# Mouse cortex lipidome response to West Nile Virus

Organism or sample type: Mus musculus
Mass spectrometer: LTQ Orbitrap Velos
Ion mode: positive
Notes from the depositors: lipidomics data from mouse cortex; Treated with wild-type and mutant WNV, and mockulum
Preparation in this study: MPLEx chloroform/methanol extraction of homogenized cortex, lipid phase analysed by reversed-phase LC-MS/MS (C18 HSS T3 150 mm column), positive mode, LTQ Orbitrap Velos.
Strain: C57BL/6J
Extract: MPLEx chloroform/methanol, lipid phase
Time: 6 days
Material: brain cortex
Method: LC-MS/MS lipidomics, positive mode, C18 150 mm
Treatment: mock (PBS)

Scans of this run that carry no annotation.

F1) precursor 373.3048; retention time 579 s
276.1254:999
293.1684:698
294.1862:343
356.2972:332
329.2712:311
275.1976:175
166.0145:158
150.0523:108
228.1415:97
258.0574:84

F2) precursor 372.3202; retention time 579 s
356.0346:999
327.1933:294
354.3213:220
259.1447:180
260.2220:156
372.3227:145
355.2160:120
336.2890:118
314.2129:90
309.0043:80

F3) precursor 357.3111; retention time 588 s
294.3062:999
340.1687:217
229.8960:100
213.0962:90
216.0975:89
269.2592:85
177.2236:68
339.1332:60
156.0441:43
302.0225:41

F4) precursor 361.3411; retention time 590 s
343.1929:999
316.3474:212
317.1666:200
302.8979:199
320.8726:162
261.2205:102
283.0946:99
345.2459:83
269.1995:83
183.0916:81

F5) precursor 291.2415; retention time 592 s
291.2411:999
274.1728:560
273.1324:192
245.2662:123
206.0168:109
263.1532:102
208.1530:99
221.2623:71
217.1170:63
275.2059:54

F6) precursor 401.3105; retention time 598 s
383.3201:999
303.2365:255
301.2077:220
365.3206:165
363.3615:153
341.1801:138
384.2216:135
355.3439:97
258.1719:90
201.1689:71

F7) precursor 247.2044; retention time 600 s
229.2419:999
179.2026:364
135.1596:283
137.1629:161
165.1787:157
149.1098:110
154.9798:100
131.0775:94
163.1776:82
201.2343:78

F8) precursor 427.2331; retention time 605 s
269.1188:999
287.1863:247
128.9640:162
409.2253:153
410.2227:51
110.9616:49
275.1709:25
366.8734:24
395.3955:23
382.2469:23

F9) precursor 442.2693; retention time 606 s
425.2878:999
442.2750:962
424.3513:834
360.2504:616
382.1452:292
397.1966:223
379.2984:145
423.6551:136
342.3743:133
128.9946:109

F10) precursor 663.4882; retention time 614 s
663.4921:999
334.1875:540
607.3969:421
350.2358:398
336.1893:378
645.4200:98
563.4945:91
250.1680:90
335.2948:75
352.3334:69

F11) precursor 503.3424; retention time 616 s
503.3427:999
316.2236:188
210.1093:141
353.1861:26
315.1350:12
226.1039:11
224.0882:9
371.1953:9
194.1147:7
447.1687:6

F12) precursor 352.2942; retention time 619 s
152.0677:999
210.1092:504
166.0832:316
94.0260:267
123.0651:264
236.1248:226
124.0728:215
165.1119:75
335.2897:67
151.0968:65

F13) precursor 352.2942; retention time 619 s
210.0398:999
352.2920:676
335.3106:302
152.0711:273
334.3223:168
209.1256:150
316.2172:133
124.0661:130
207.1402:90
166.0278:85

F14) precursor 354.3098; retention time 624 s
337.2441:999
175.0238:977
336.2771:790
194.1588:766
103.0678:719
291.3251:576
296.2852:486
354.3073:433
267.0226:402
309.2645:293

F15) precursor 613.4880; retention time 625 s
318.2265:999
300.2153:219
527.2104:186
336.2385:132
124.9372:75
509.2000:70
577.4620:69
357.0632:50
334.2173:43
128.9535:42

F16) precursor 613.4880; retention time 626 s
577.4184:999
595.4135:941
357.0884:548
358.0703:381
356.1003:278
555.4732:261
580.1613:168
355.1854:155
596.2167:137
527.2645:105

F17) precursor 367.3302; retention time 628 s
367.3310:999
225.1198:673
335.2368:506
321.2585:330
320.2558:224
197.1640:127
307.1065:101
253.1478:92
349.2010:89
123.1154:84

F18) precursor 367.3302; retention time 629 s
294.2688:999
225.0857:374
349.1627:330
321.2876:219
335.3070:199
307.2711:166
295.2702:146
350.2831:90
197.0890:76
201.1273:68

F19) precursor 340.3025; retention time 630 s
322.2106:999
338.2054:998
240.1329:432
206.1138:173
228.1324:164
316.2189:114
194.1118:79
323.2168:76
321.2078:69
324.9884:67

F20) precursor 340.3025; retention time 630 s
322.2259:999
338.2292:200
240.1060:193
323.3412:141
278.2520:135
268.2506:81
267.2430:71
228.1795:44
300.1773:34
172.1561:27

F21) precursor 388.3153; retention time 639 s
343.2243:999
332.1362:956
370.2931:685
371.2620:649
330.8044:457
274.2352:315
247.0295:268
352.2729:265
257.1870:257
295.8944:251

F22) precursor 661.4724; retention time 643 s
334.1856:999
332.2569:460
561.3593:455
336.1688:394
350.2264:338
643.5629:224
490.4146:162
348.2342:135
276.0330:118
366.2633:86

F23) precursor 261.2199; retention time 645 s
243.1994:999
163.1249:161
149.0991:103
135.1052:82
161.1594:66
177.1070:65
173.0926:61
147.0865:46
187.1064:42
233.2452:41

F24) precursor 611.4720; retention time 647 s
356.0686:999
355.0680:600
285.0079:460
221.0829:434
149.0443:399
286.0075:345
299.0608:248
239.0954:223
222.0838:215
300.0584:179

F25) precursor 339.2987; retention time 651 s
294.2255:999
321.2915:930
323.7053:413
263.1964:267
209.9606:254
111.0219:225
307.1432:175
117.0104:166
250.2065:155
265.2108:119

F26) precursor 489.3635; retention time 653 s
471.2998:999
349.2113:718
472.3312:394
348.2472:299
221.0437:104
290.1425:103
306.1526:90
347.1105:81
318.2462:72
207.0753:70

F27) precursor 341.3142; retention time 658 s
279.2399:999
325.2007:917
294.2055:473
324.2722:342
128.1156:187
278.2415:166
297.2413:143
129.1483:124
295.1817:119
307.2650:109

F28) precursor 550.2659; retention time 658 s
449.1475:999
393.0847:681
320.2547:59
252.1192:59
337.0222:40
206.1145:33
260.9914:26
270.1294:20
208.1300:14
194.1138:13

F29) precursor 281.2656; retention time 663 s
264.1872:999
246.2002:397
263.2447:167
245.2449:42
222.2567:35
184.2340:27
171.1496:23
265.0684:22
166.1763:22
199.1761:21

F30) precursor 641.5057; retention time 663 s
106.8714:999
369.9805:954
331.4007:904
219.1718:902
109.0200:850
411.2518:850
107.8770:800
339.2592:793
102.1105:756
101.1049:751

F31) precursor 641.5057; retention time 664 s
623.3486:999
605.5306:295
633.0330:264
624.3008:240
527.4804:166
556.5420:111
411.2562:110
344.3603:105
565.5213:101
439.3460:99

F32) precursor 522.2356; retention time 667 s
278.2425:999
318.2390:968
104.8792:883
224.1288:788
241.1045:770
472.9403:715
304.8571:709
291.8650:644
219.8437:630
249.0612:615

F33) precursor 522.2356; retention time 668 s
449.0645:999
504.2380:881
505.1549:638
490.4428:261
466.3295:209
462.3208:151
223.9519:150
464.2860:133
335.3748:84
334.2754:84

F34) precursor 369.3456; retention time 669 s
313.1779:999
351.2774:535
327.0357:506
227.0990:371
281.1002:330
324.3292:233
283.2214:129
311.1194:107
352.3456:94
337.1954:83

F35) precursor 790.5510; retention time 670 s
773.6344:999
605.6172:963
772.4364:199
649.6871:125
747.7244:124
291.0850:120
495.2546:90
322.1996:80
758.6740:79
541.4375:76

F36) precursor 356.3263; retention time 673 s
322.2135:999
338.2713:892
311.2357:775
339.1795:753
256.1736:614
267.9663:531
321.3102:311
310.2508:274
216.0871:243
267.1396:242

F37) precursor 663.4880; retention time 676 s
663.4963:999
350.2038:512
334.1841:419
336.2033:289
607.3853:189
563.3556:95
352.2522:77
492.2470:64
250.1179:57
280.1967:54

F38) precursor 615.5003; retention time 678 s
597.5167:999
528.1834:775
579.5717:157
527.2490:156
598.3208:133
510.2251:105
583.3558:96
529.0613:50
336.4055:42
359.0181:34

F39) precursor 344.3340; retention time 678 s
288.0706:999
284.1120:389
287.0670:331
228.0495:253
227.0457:163
175.0147:142
176.0181:91
314.1229:73
313.2237:68
255.2314:64

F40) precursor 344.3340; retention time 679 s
288.0265:999
287.0866:401
326.2185:107
327.2292:91
313.3104:87
284.1091:54
289.0382:53
314.1170:52
83.0743:32
342.4129:30

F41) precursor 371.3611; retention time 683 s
285.0082:999
111.0436:812
129.0540:685
355.0683:598
195.0353:469
101.0592:368
315.1342:351
147.0639:133
266.9962:119
116.9670:78

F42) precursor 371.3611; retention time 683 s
355.0800:999
259.1325:301
326.2419:107
315.1759:91
241.1162:90
147.0267:72
294.2703:60
129.0509:59
336.2993:58
353.2560:56

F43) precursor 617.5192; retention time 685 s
320.2418:999
581.4874:640
599.4992:279
302.2319:239
617.5167:184
338.2536:94
245.2229:55
363.2686:44
333.7984:40
154.8211:38

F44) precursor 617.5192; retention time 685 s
599.5046:999
581.4929:587
617.5223:337
302.2512:54
600.4636:34
582.4780:24
597.4453:16
601.1272:16
528.3870:14
557.1259:13

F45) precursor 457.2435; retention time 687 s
439.3889:999
440.3824:712
156.0905:441
157.1513:268
411.6576:264
397.3632:150
421.4313:138
358.2438:113
383.2801:109
441.3201:103

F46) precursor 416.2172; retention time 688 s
315.1343:999
371.1967:579
172.0058:73
338.1776:69
397.3095:49
212.0351:41
399.3289:41
231.0784:41
186.0211:28
190.0173:28

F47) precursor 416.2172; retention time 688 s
371.1592:999
398.3399:821
397.4120:663
303.1898:246
381.3670:230
358.1390:227
399.1867:215
356.2527:207
233.9775:142
304.1411:132

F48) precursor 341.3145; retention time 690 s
269.1497:999
324.3086:859
323.3976:821
81.0758:143
325.7676:90
295.1547:63
199.0256:57
285.0545:53
270.1642:52
229.9401:49

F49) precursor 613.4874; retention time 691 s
595.5411:999
584.3580:300
356.1070:254
357.1251:209
527.3209:193
358.0078:192
311.1138:184
354.9750:183
320.3199:173
318.2410:162

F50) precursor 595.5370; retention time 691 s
220.1300:999
194.1144:882
206.1141:303
224.1251:280
180.0983:276
108.0442:109
502.1044:99
320.2574:85
280.2594:76
299.0198:65

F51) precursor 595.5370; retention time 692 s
539.2110:999
220.0761:264
537.3770:230
318.2607:148
194.0378:140
577.2431:139
540.2171:93
578.2988:85
206.0933:72
481.1908:72

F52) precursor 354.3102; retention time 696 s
318.3203:999
267.1163:602
336.1253:149
284.9477:97
184.2242:79
201.1886:64
339.0729:58
109.0387:51
284.1511:51
278.1893:50

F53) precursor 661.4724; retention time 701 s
661.4800:999
334.1892:610
561.3398:333
350.1898:220
332.2430:153
336.2863:131
348.1999:119
643.4903:101
490.3319:87
250.1048:82

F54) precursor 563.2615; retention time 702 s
545.3206:999
518.2916:845
505.5047:547
266.1302:403
284.0371:340
544.4577:327
517.2679:314
527.3866:280
487.4301:250
507.0444:247

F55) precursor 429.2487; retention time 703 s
98.9839:999
208.9523:490
359.0273:219
341.0165:131
133.0757:92
318.9208:83
149.0443:76
225.0422:14
167.0546:13

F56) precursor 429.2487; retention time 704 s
318.8816:999
340.9718:221
208.9160:98
411.3297:65
412.3432:15
384.4129:13
383.3409:13
359.0671:10

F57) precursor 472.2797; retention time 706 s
159.0803:999
107.0475:813
156.1382:810
419.3638:770
200.0238:555
436.3934:539
455.7228:530

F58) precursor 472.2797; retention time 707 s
454.4330:999
427.2713:962
399.2915:374
455.4195:297
436.5337:241
409.3597:190
412.3543:137
298.2688:124
320.2438:118
417.1833:108

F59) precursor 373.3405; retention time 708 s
317.2180:999
357.0578:724
187.0967:517
355.3035:467
327.1085:331
227.1477:327
356.2666:279
316.1431:267
194.0886:188
337.3347:183

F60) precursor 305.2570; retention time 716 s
288.1223:999
206.0912:285
222.1223:152
170.1158:119
204.1627:42
287.2188:37
269.2876:36
166.1118:31
260.1333:28
289.2719:18

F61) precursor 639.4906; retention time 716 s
320.2547:999
360.2346:340
342.2372:269
378.2453:100
277.2146:29
340.2219:22
495.8727:21
121.1009:20
517.0757:18
367.0758:17

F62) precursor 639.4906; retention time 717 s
320.2088:999
621.5261:330
342.1671:275
294.2555:95
595.2735:44
583.3608:41
326.2260:27
292.2395:25
360.1364:24
603.5390:24

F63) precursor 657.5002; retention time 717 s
342.1763:999
360.1845:476
260.1230:201
332.2198:160
398.7736:138
627.1939:138
172.1321:127
193.1232:125
536.8475:123
566.8532:115

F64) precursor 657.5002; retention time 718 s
639.3608:999
621.4465:568
557.4020:457
360.1185:439
486.4152:280
342.1826:257
640.2233:198
612.3009:168
334.2623:168
601.4209:147

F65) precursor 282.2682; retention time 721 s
265.2071:999
247.2212:432
264.2285:115
246.2110:57
245.2609:41
167.1603:28
170.1327:21
157.1060:17
185.2037:17
226.1558:17

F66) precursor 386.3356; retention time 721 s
91.0539:999
95.0859:966
260.1930:922
242.1820:827
93.0692:796
109.1011:703
109.0645:642
105.0706:499
132.0888:497
369.2175:494

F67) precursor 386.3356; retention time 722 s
368.3293:999
314.2896:683
369.3336:245
313.2535:215
341.3080:178
293.2430:93
266.3291:67
186.1196:65
109.1350:63
294.2904:58

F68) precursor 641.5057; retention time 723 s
623.4622:999
320.2530:758
321.2949:354
605.6041:185
346.1804:177
267.2319:177
624.4318:166
583.4434:154
525.4303:131
330.2681:103

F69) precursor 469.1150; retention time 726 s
413.0997:999
450.3877:436
184.0187:377
451.4330:344
423.3544:184
414.0576:164
298.2316:50
452.3766:48
185.0595:46
424.3709:42

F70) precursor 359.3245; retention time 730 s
341.1990:999
314.2059:211
296.2516:166
342.2855:157
128.1493:115
313.3377:114
221.1952:83
199.1074:77
186.2034:73
323.2049:72

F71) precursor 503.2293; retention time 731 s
447.1390:999
224.0478:251
485.3047:187
217.0362:111
486.3972:76
353.1648:65
363.2172:35
476.3389:20
429.3614:15
468.2892:15

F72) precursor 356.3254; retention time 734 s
311.2923:999
318.2126:544
338.2985:418
339.3243:276
268.1490:219
296.3019:216
280.3291:181
298.1888:120
269.2476:111
279.3228:101

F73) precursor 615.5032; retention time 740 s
528.2156:999
510.2063:437
527.2122:150
615.5081:94
336.2362:76
352.9371:45
299.8234:43
112.8784:43
596.5537:43
597.5997:40

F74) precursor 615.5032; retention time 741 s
528.2247:999
510.2185:719
615.5071:542
597.4436:308
527.3798:151
509.1444:140
598.4614:135
358.0879:86
585.3256:74
539.4553:69

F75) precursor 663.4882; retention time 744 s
350.2081:999
334.1686:804
607.4067:699
336.2629:582
280.0965:274
352.2744:264
335.2150:166
250.1090:156
563.4380:140
645.4993:140

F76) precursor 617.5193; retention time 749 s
320.2422:999
581.4865:696
599.4976:315
302.2319:207
617.5195:65
338.2520:49
423.6984:21
102.9273:21
173.0161:20
239.1308:20

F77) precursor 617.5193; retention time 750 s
599.5118:999
581.4423:597
600.6046:47
302.1971:28
597.4537:28
573.4139:20
320.1831:16
430.4118:15
582.3677:14
322.1425:13

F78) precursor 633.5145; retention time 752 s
318.2088:999
336.2190:723
334.2038:155
354.2291:149
352.1786:129
370.1858:35
95.0849:20
491.3670:20
631.4672:18
170.0110:17

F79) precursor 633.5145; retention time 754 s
336.1501:999
615.4669:953
631.5848:699
318.2430:550
352.2063:539
334.0746:143
616.5129:108
293.2498:91
613.5790:78
614.4211:46

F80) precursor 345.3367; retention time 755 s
313.2615:999
172.0482:650
327.2670:283
209.2017:230
328.3410:212
155.1023:198
276.1103:147
329.3234:145
201.9036:142
315.2299:138

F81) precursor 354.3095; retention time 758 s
318.2715:999
267.0616:429
336.3400:305
268.2036:266
155.1468:132
319.3052:124
294.1778:115
170.0229:111
339.1427:78
296.0092:73

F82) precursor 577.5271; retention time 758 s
559.4706:999
467.1369:827
560.4558:730
280.1232:393
298.1287:324
297.2929:219
542.4609:196
281.0806:170
320.1817:157
545.4721:140

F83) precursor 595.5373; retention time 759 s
577.4188:999
576.6145:513
494.3079:232
502.3289:160
563.5586:150
298.2238:127
220.0653:119
318.2895:112
300.1890:107
508.3622:104

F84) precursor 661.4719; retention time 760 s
334.2185:999
350.1726:451
643.4653:424
561.4122:421
348.1657:292
336.2037:260
332.2321:235
352.2478:175
333.2343:138
249.1236:119

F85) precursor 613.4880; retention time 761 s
527.2571:999
509.1642:269
511.1985:106
558.1769:89
538.3104:59
595.6515:46
318.2287:40
425.3120:39
578.7543:37
577.7363:37

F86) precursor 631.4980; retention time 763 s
631.4966:999
334.2033:580
352.2112:231
336.2177:76
97.1211:32
266.7505:32
594.3713:31
155.8727:31
186.2062:29
347.0374:29

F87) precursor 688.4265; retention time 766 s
670.4373:999
320.1548:774
377.1395:393
390.1649:309
671.4394:271
641.5721:210
433.1967:127
432.0181:110
644.6656:107
409.2234:104

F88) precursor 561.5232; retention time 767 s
544.5296:999
526.5475:532
543.4312:289
282.1333:234
418.4966:95
318.1391:94
432.4230:86
266.0906:75
417.4213:75
525.6853:67

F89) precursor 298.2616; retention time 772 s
281.2155:999
280.2254:280
263.1952:134
245.1482:50
282.0649:15
142.1112:14
122.1504:13
199.1727:12
141.1628:11
171.0851:10

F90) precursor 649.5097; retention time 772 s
649.5015:999
334.2307:165
352.1768:158
335.2372:125
348.2501:95
170.0106:78
349.2523:65
206.1145:52
318.2091:41
158.0104:41

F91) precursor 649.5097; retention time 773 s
631.4756:999
352.2116:326
335.2827:217
334.2392:198
493.4226:140
490.4259:125
348.9911:111
632.3534:83
354.1398:77
613.7601:72

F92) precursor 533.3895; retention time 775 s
533.3915:999
236.1251:164
320.2552:151
238.1045:27
254.1364:21
318.2409:12
254.0984:10
194.1151:10
128.9532:9
238.1406:7

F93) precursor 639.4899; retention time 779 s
320.2547:999
342.2366:593
360.2345:429
639.4951:372
378.2440:112
621.4808:111
277.2157:99
340.2217:47
318.2376:44
155.1053:43

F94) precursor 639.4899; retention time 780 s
320.2138:999
621.5645:743
342.2328:682
619.7685:134
595.1824:116
637.5701:114
489.2556:113
346.6595:79
433.4276:71
583.1882:71

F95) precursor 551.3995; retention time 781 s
194.1144:999
220.1300:658
318.2393:195
320.2547:159
551.4027:122
519.3757:92
254.1354:84
165.1120:18
222.1089:18
95.0851:12

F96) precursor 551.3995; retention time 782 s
519.4748:999
533.5180:379
495.4255:198
318.3281:163
532.7852:160
493.4698:126
491.5801:125
239.2721:114
238.2031:111
517.5397:86

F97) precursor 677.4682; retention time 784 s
366.2129:999
334.2329:981
577.3840:451
250.1302:407
350.2173:360
621.3221:354
320.2399:328
659.6514:301
336.2068:262
380.0945:257

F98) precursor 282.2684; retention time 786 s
265.1887:999
247.2246:420
264.1947:102
246.2428:47
245.2216:31
167.1224:21
180.1556:20
223.1694:17
212.1782:16
170.1472:15

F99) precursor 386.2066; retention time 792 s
340.9932:999
189.1739:936
369.3184:726
201.0691:653
367.4007:611
147.1127:587
228.1119:563
202.1210:449
353.7157:294
148.1902:236

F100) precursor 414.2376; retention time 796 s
396.2717:999
354.2207:412
336.2422:303
358.1203:242
271.1269:239
397.3333:206
288.2291:162
313.1252:158
351.3221:152
352.1707:149
